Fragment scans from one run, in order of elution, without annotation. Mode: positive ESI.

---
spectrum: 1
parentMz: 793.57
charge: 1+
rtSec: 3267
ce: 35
moz: [244.63,300.31,335.24,336.35,337.26,338.28,354.49,370.19,425.93,446.38,486.08,502.20,511.35,512.09,517.21,517.95,520.07,523.22,528.58,595.41,596.36,613.43,614.43,615.56,652.34,715.76,732.79,733.40,734.75,740.59,747.37,757.38,758.06,758.69,776.26]
height: [3,8,21,7,14,2,1,2,6,3,2,3,6,4,1,4,7,4,3,3,28,43,100,3,4,2,6,2,2,9,5,9,5,16,5]

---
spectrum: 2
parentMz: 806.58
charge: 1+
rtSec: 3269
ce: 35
moz: [241.25,259.21,261.26,263.17,297.32,313.23,315.26,317.40,327.22,333.26,335.34,337.34,351.20,355.27,405.12,451.43,457.42,461.32,475.39,489.40,491.31,503.46,511.33,515.31,517.35,521.47,529.35,531.25,539.45,543.46,548.29,555.71,559.45,595.40,613.52,747.37]
height: [2,2,3,2,1,1,1,4,2,4,40,10,2,1,2,2,1,2,2,3,1,6,1,2,2,11,3,2,5,2,2,1,1,32,100,1]

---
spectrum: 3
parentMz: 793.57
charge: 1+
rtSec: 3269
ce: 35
moz: [250.95,285.17,309.37,335.57,337.30,338.24,405.93,407.35,430.01,439.36,447.63,471.26,472.29,476.14,488.94,492.31,494.00,498.00,512.45,515.34,522.56,544.14,553.29,558.44,568.11,594.35,596.27,613.54,614.53,648.64,725.46,740.33,751.41,757.73,758.43,776.45]
height: [10,3,3,11,3,6,4,4,8,11,5,12,5,10,5,5,5,5,6,3,6,5,12,5,6,4,62,42,100,5,3,4,4,11,12,4]

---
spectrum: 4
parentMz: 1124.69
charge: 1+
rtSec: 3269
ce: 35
moz: [864.50,899.59,994.72,995.59,1038.56,1062.50,1066.50,1067.61,1096.50,1106.53]
height: [2,1,1,6,4,1,100,1,4,24]

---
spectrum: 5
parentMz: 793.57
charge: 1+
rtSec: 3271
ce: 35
moz: [242.15,260.46,265.27,307.30,311.48,335.44,337.51,380.04,394.56,405.30,418.30,472.29,500.75,501.46,502.93,503.84,522.15,525.13,533.36,539.56,540.64,543.49,553.59,554.39,557.53,582.31,595.53,596.46,613.75,614.51,733.40,734.60,740.33,758.28,776.14,778.24]
height: [2,2,5,2,3,9,11,2,4,2,3,1,4,2,7,6,4,3,3,5,3,4,2,4,5,7,4,20,49,100,10,15,3,20,6,2]

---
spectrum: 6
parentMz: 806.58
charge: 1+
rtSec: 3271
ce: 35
moz: [243.32,259.29,261.30,263.36,299.41,315.47,317.25,333.24,335.30,337.32,339.31,351.21,365.31,367.46,379.20,397.49,411.40,451.48,461.37,475.47,485.38,489.33,497.32,503.43,515.57,521.46,525.40,529.38,531.38,539.39,543.49,548.01,567.41,595.46,613.44,666.93]
height: [2,3,3,2,1,2,3,8,39,10,1,1,2,2,1,2,1,3,1,2,1,3,2,7,3,11,1,2,3,6,3,3,1,28,100,1]

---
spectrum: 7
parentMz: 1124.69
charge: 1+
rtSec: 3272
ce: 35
moz: [857.57,863.72,864.40,899.59,949.67,994.82,995.67,1038.57,1062.64,1065.73,1066.63,1067.64,1096.60,1106.61]
height: [1,1,2,2,2,1,7,4,2,12,100,2,4,29]

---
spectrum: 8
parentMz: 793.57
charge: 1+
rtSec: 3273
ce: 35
moz: [285.30,333.48,334.17,335.58,336.46,337.16,338.28,371.02,372.19,409.42,415.58,471.60,504.12,515.38,522.55,530.89,536.09,558.40,586.45,595.50,596.57,613.52,614.42,615.02,630.33,662.97,676.52,702.07,733.69,747.30,750.31,758.01,773.70,775.10,775.71,776.48]
height: [4,8,7,2,9,3,7,2,5,4,2,3,6,7,3,4,2,4,9,10,16,24,100,3,3,5,3,2,5,3,5,10,2,4,9,2]

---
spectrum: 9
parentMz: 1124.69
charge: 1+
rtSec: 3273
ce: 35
moz: [863.48,864.55,899.50,949.61,967.55,994.57,995.58,1038.62,1062.69,1065.81,1066.64,1067.62,1096.66,1105.77,1106.61]
height: [1,2,2,1,1,2,8,4,2,29,100,2,4,5,27]

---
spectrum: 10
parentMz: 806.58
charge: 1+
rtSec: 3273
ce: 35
moz: [241.30,259.17,261.16,283.28,303.39,315.28,317.32,333.18,335.22,337.33,345.29,349.35,355.32,383.30,397.54,405.39,421.17,443.13,463.39,485.40,489.40,499.51,503.38,505.11,515.48,517.50,521.38,529.47,531.25,539.50,543.36,548.17,577.28,595.37,613.41,614.02]
height: [2,3,5,2,2,2,4,9,48,14,2,1,2,2,2,2,2,1,1,2,2,1,7,2,2,4,9,3,2,7,3,11,2,33,100,2]

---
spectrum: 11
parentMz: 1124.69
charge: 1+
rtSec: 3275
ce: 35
moz: [864.55,899.54,949.58,994.44,995.59,1038.62,1062.65,1066.47,1067.67,1096.64,1106.62]
height: [2,1,1,1,8,3,2,100,2,5,24]

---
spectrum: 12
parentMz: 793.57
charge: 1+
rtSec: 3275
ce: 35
moz: [230.25,263.20,281.17,333.44,336.47,347.32,357.25,384.27,396.20,440.44,462.61,470.79,475.35,498.32,514.68,537.31,540.34,573.63,584.58,595.46,596.58,613.96,614.62,690.26,722.47,728.64,730.35,732.30,733.60,734.58,736.48,747.21,757.73,758.42,774.88,775.64]
height: [3,3,5,11,11,12,2,7,3,5,3,4,3,3,4,4,6,12,5,4,10,44,100,5,5,6,9,4,7,3,3,8,10,6,5,3]

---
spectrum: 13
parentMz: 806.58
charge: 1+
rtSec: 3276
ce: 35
moz: [241.29,243.52,259.35,261.26,315.37,317.37,323.33,333.21,335.34,337.39,341.25,347.29,351.27,355.24,369.34,383.28,419.33,435.63,449.31,451.53,473.17,477.30,489.31,501.47,503.42,517.43,521.51,529.40,531.26,539.45,543.53,548.04,557.40,577.35,595.33,613.45]
height: [2,2,3,6,1,5,1,6,32,9,2,1,1,2,1,2,1,1,1,1,1,2,3,1,5,1,11,2,2,3,2,7,1,2,29,100]

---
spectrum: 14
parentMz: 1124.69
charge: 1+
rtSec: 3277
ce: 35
moz: [864.56,899.48,949.58,994.50,995.68,1037.64,1038.68,1062.75,1065.79,1066.65,1067.64,1096.61,1105.76,1106.63]
height: [2,2,1,2,7,1,4,1,29,100,1,4,5,26]

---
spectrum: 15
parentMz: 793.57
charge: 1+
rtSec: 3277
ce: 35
moz: [243.05,245.37,259.28,268.87,298.94,309.45,335.03,338.59,405.53,419.34,426.58,454.92,471.38,490.42,497.21,504.32,513.37,515.39,535.43,596.27,610.60,614.41,617.42,668.44,698.11,711.59,715.66,719.05,725.31,732.63,733.61,734.48,743.57,758.31,770.18,775.80]
height: [4,5,7,3,4,2,12,5,5,6,7,10,4,4,6,10,4,5,2,5,4,100,4,3,3,5,2,3,4,3,7,5,5,19,12,8]

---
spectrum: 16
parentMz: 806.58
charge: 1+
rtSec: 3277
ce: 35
moz: [241.29,259.28,261.39,263.32,309.31,315.39,317.26,325.47,327.53,333.32,335.34,337.33,345.15,351.34,353.25,355.30,383.36,397.34,405.36,451.35,457.42,475.56,487.45,489.24,493.39,501.21,503.45,517.55,521.45,539.49,541.97,543.37,548.13,577.44,595.34,613.42]
height: [2,3,3,1,1,2,3,1,2,9,36,11,1,3,1,1,2,1,2,1,1,2,2,2,1,1,3,2,9,4,1,4,15,1,29,100]

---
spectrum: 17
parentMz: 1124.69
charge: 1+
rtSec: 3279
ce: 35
moz: [864.39,882.54,899.70,949.65,994.86,995.61,1038.47,1062.69,1066.53,1067.60,1096.60,1106.62]
height: [2,1,2,1,2,6,3,2,100,1,3,25]

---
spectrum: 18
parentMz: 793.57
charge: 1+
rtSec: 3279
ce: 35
moz: [281.30,283.52,302.66,333.32,335.35,336.15,337.50,340.59,341.52,371.88,391.05,413.37,464.44,465.21,471.26,504.72,518.48,522.58,539.57,567.73,568.47,578.41,596.57,610.42,613.71,614.56,640.25,652.93,690.37,733.66,740.41,750.32,755.84,758.51,773.25,775.76]
height: [7,3,5,5,6,7,16,6,2,2,3,5,10,16,13,9,9,4,4,6,3,4,13,7,36,100,10,5,7,6,6,5,9,13,7,12]

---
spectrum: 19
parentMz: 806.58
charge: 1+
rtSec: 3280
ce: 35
moz: [241.25,245.26,259.42,261.20,291.22,315.32,317.37,327.48,331.22,333.26,335.28,337.38,351.35,355.39,365.43,393.21,397.48,399.45,419.33,425.41,461.36,485.07,497.21,499.05,503.30,517.27,521.40,529.42,539.56,542.17,543.43,548.20,553.56,595.45,613.38,623.44]
height: [2,1,2,4,1,2,3,1,2,9,36,10,1,1,2,2,1,2,1,1,1,1,1,1,6,1,12,2,3,2,2,9,1,31,100,2]

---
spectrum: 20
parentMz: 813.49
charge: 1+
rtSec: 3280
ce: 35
moz: [309.24,313.15,315.30,344.15,359.30,433.80,458.09,459.49,491.93,519.27,520.21,521.35,533.82,534.56,535.33,554.03,554.94,632.69,651.02,659.14,669.01,680.94,681.86,682.54,724.97,729.03,730.24,736.66,738.10,738.80,739.59,767.51,770.58,786.71,790.33,804.42]
height: [4,4,11,8,3,4,3,15,14,16,38,25,32,35,44,100,71,13,5,4,6,31,3,28,10,6,7,4,31,6,4,5,3,4,19,7]

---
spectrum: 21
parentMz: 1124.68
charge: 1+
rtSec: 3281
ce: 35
moz: [863.48,864.53,882.42,899.60,949.54,994.56,995.62,1037.73,1038.60,1062.70,1065.56,1066.56,1067.40,1095.63,1096.63,1105.69,1106.62]
height: [1,2,1,1,1,3,7,1,3,1,27,100,1,1,4,6,27]

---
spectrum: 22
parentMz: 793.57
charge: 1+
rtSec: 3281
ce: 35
moz: [226.98,284.15,296.97,335.29,336.39,354.98,359.57,369.44,391.21,476.38,492.32,498.27,502.66,504.43,509.56,541.09,554.96,558.26,565.51,568.62,581.38,596.32,613.35,614.44,659.35,679.62,708.48,729.15,733.59,734.53,739.83,747.33,758.04,758.68,775.13,776.05]
height: [11,5,7,9,7,8,5,6,7,11,6,6,4,8,7,5,5,5,25,5,6,24,33,100,5,7,4,7,11,18,5,4,7,10,4,5]

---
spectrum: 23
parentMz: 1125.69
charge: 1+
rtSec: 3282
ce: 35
moz: [865.51,900.56,950.55,995.65,996.65,1039.57,1063.74,1066.68,1067.62,1068.63,1097.63,1107.67]
height: [2,1,1,2,7,4,2,17,100,1,5,30]

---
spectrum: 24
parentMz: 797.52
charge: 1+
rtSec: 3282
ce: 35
moz: [474.64,519.24,520.23]
height: [2,100,1]

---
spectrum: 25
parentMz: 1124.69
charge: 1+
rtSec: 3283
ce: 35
moz: [864.50,899.49,949.64,995.53,1038.74,1062.58,1066.53,1067.63,1096.67,1106.60]
height: [2,1,1,8,3,1,100,3,3,28]

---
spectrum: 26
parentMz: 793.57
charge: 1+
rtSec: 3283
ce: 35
moz: [305.21,307.95,317.19,330.30,336.64,338.41,342.33,344.91,379.55,382.16,421.24,432.13,450.16,475.39,476.06,497.25,498.52,501.31,568.28,595.73,596.57,613.57,614.51,642.08,675.40,688.09,701.51,725.33,730.14,734.55,746.97,758.61,773.61,775.41,778.65]
height: [2,2,5,2,5,5,10,2,5,5,7,2,4,7,2,10,2,2,3,3,3,13,100,7,7,3,3,7,10,8,8,4,20,16,8]

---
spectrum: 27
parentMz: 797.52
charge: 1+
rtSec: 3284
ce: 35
moz: [474.68,491.27,519.29,520.21]
height: [2,1,100,1]

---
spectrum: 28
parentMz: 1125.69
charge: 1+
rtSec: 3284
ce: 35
moz: [865.48,950.60,968.56,995.54,996.67,1038.92,1039.60,1063.72,1066.46,1067.59,1068.53,1097.64,1107.58]
height: [2,1,1,1,7,2,2,2,13,100,1,4,29]

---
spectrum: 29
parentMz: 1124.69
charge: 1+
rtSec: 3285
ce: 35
moz: [864.50,899.52,949.63,994.75,995.54,1038.53,1062.64,1066.55,1067.58,1096.56,1106.61]
height: [2,1,1,1,7,4,1,100,1,4,26]

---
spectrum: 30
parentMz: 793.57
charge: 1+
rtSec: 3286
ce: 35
moz: [242.19,244.21,255.82,282.34,303.18,335.39,385.15,408.43,476.16,504.46,515.23,521.45,522.40,554.86,562.54,578.47,581.63,586.64,596.41,613.60,614.38,652.93,661.52,679.40,695.66,721.53,723.64,732.47,733.18,733.81,734.84,743.42,747.14,773.44,775.45,777.30]
height: [6,5,8,8,9,22,9,8,7,8,12,10,23,25,9,8,4,5,51,56,100,15,4,3,7,6,4,5,5,7,7,7,14,8,7,7]

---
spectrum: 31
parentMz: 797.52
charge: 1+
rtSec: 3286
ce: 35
moz: [474.63,491.37,519.28]
height: [2,1,100]

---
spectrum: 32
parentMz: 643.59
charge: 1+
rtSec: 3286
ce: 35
moz: [208.35,310.54,337.30,347.59,370.99,381.24,382.36,387.55,413.49,430.34,431.22,448.27,449.27,450.37,478.29,513.01,520.52,529.38,539.36,543.29,567.26,568.48,583.10,599.36,600.09,600.70,607.03,611.17,615.35,625.33,626.50]
height: [2,1,3,1,1,2,1,1,2,2,9,2,2,2,8,1,3,2,1,1,8,2,5,100,1,2,1,19,5,37,5]

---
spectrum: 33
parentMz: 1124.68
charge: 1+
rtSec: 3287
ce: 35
moz: [864.52,899.50,949.61,994.86,995.69,1038.45,1062.74,1066.50,1067.52,1096.71,1105.91,1106.61]
height: [2,1,1,3,6,4,2,100,2,3,2,24]

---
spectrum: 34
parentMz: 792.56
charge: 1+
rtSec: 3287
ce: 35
moz: [287.60,305.21,307.36,333.40,337.17,417.37,421.38,431.52,456.28,459.52,480.24,497.41,499.73,503.31,513.33,517.35,521.29,521.92,536.52,543.26,553.87,585.86,595.42,601.95,607.20,608.28,613.32,662.78,675.42,724.96,732.60,746.11,748.43,757.05,772.49,774.53]
height: [4,3,4,3,3,5,7,3,3,5,3,6,4,4,5,6,4,3,3,6,21,4,25,3,4,4,100,8,3,11,22,3,3,12,6,3]

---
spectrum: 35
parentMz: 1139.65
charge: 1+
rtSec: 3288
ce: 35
moz: [914.54,1010.56,1053.57,1081.54,1082.62,1111.55,1121.60,1122.49]
height: [1,5,3,100,2,3,38,1]

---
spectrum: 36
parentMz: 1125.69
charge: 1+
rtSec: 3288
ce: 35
moz: [865.53,900.55,995.88,996.69,1039.65,1063.65,1065.49,1066.77,1067.63,1068.55,1097.67,1107.61]
height: [1,2,2,6,3,1,1,16,100,1,3,30]

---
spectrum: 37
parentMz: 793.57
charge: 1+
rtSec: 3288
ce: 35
moz: [241.46,291.17,301.05,307.43,311.35,335.37,336.29,337.30,362.41,366.50,437.33,471.75,476.44,488.90,490.63,496.41,505.58,506.41,511.24,522.37,554.43,576.87,593.08,605.36,614.55,619.26,631.51,662.89,673.22,725.53,731.88,733.82,758.30,758.92,769.15,785.98]
height: [15,10,14,15,11,26,21,9,7,13,9,61,9,22,9,7,13,12,7,10,41,12,8,8,100,8,17,15,8,7,7,57,8,8,11,15]

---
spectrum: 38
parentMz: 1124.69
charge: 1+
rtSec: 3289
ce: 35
moz: [864.51,899.47,949.38,994.95,995.60,1038.60,1062.67,1066.06,1066.66,1067.64,1096.77,1106.62]
height: [3,2,2,2,8,6,2,26,100,2,5,29]

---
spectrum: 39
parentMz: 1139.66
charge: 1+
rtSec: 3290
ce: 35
moz: [914.52,1010.41,1053.60,1081.53,1082.51,1111.69,1121.60]
height: [1,3,4,100,2,2,37]

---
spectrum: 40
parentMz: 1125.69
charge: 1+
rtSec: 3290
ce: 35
moz: [864.49,865.47,900.52,968.69,995.73,996.66,1039.67,1063.64,1065.45,1066.84,1067.65,1068.51,1079.53,1097.66,1107.61]
height: [2,1,2,1,2,8,5,2,1,19,100,1,1,6,30]

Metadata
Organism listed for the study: Spinacia oleracea
Mass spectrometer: LTQ-FT (Thermo Fisher Scientific)
Sample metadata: tissue: leaf; cultivar: Kanaji; organism: Spinacia oleracea
Study: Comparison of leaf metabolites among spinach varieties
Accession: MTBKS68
